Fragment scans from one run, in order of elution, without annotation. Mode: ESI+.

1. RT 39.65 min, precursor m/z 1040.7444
Product m/z|INTENSITY
227.2283|46
228.0366|2
255.2565|100
256.1071|2
271.2973|2
359.3906|3
387.4034|2
487.5264|3
515.5035|3
531.4626|3
559.5679|2
1023.8989|22

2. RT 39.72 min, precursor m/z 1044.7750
Product m/z|INTENSITY
227.2629|100
228.1218|8
271.3300|8
387.4434|11
403.4350|3
579.4973|3
773.7716|2
801.8101|5
959.7410|3
987.9246|2
1008.8840|3
1026.8556|8
1027.9310|32

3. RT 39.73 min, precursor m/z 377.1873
Product m/z|INTENSITY
265.1654|3
321.3059|100
322.2673|4
360.4457|3

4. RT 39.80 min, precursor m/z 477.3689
Product m/z|INTENSITY
125.1276|2
151.0901|4
165.2120|3
167.1316|2
193.2327|4
235.2466|3
279.3467|3
291.2462|3
293.2827|2
333.3679|3
351.4204|3
355.3950|4
392.2400|3
403.3941|6
418.6615|3
421.2931|44
432.7244|3
435.6615|3
445.5028|11
447.5385|2
449.5453|5
458.6842|10
459.5633|100
460.4189|18
462.6804|2

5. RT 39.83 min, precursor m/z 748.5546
Product m/z|INTENSITY
184.0672|8
199.1924|2
227.2197|100
227.8497|6
255.2670|3
730.1732|3
730.9471|19
731.7426|60

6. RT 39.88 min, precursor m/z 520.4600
Product m/z|INTENSITY
251.2783|3
252.2540|5
278.3419|2
406.4854|31
407.4867|100
408.4857|34
463.6602|3
502.5715|9
503.5418|5

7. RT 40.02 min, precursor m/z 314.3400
Product m/z|INTENSITY
296.3315|4
314.3420|100

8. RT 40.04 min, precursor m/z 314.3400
Product m/z|INTENSITY
72.0639|27
94.8971|17
141.1451|19
148.1838|13
155.1094|11
159.8302|12
185.1006|31
192.2095|23
196.1936|26
205.1872|10
225.0677|35
244.2425|15
255.9716|12
257.1655|55
264.8370|12
271.0859|21
273.1048|25
295.6963|100

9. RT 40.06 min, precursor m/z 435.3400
Product m/z|INTENSITY
109.1389|3
151.1497|4
165.1799|3
309.3348|2
323.3711|6
337.2785|2
379.4580|100
380.2542|4
418.4571|4

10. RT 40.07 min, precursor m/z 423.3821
Product m/z|INTENSITY
109.1111|3
123.1199|7
125.1016|4
137.1106|3
149.1708|4
151.1234|14
153.0864|3
167.1296|4
177.1665|3
181.1764|3
191.2428|6
193.2067|3
195.1670|10
205.2412|3
209.1387|7
219.2583|5
223.2664|6
237.2598|11
247.2640|3
251.2271|13
261.2976|3
265.2791|14
279.2955|13
293.3401|12
311.3770|3
321.3685|16
323.2404|3
332.4132|11
339.3809|5
363.4298|4
395.4506|3
405.4846|100
406.4958|5

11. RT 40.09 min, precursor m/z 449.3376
Product m/z|INTENSITY
109.1153|10
123.1666|18
137.0977|11
151.1812|13
183.2281|6
197.1876|8
221.1918|11
237.1779|6
239.2782|8
281.1949|8
295.3340|10
305.3736|6
323.3588|13
333.3422|11
337.3791|12
361.4234|7
389.4593|23
391.4533|29
392.4728|12
393.3928|100
403.4948|31
404.4756|13
407.3801|14
417.4826|14
430.5231|21
432.6938|8

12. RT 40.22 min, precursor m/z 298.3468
Product m/z|INTENSITY
297.3357|1
298.2177|12
298.2614|1
298.3106|62
298.3466|100

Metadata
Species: Homo sapiens
Acquired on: LTQ Orbitrap Velos
Run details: method: lipidomics LC-MS/MS positive mode, HSS T3 column, LTQ Orbitrap Velos; treatment: icMERS-CoV infection; material: primary human airway epithelial cells; time: 36 h
Dataset: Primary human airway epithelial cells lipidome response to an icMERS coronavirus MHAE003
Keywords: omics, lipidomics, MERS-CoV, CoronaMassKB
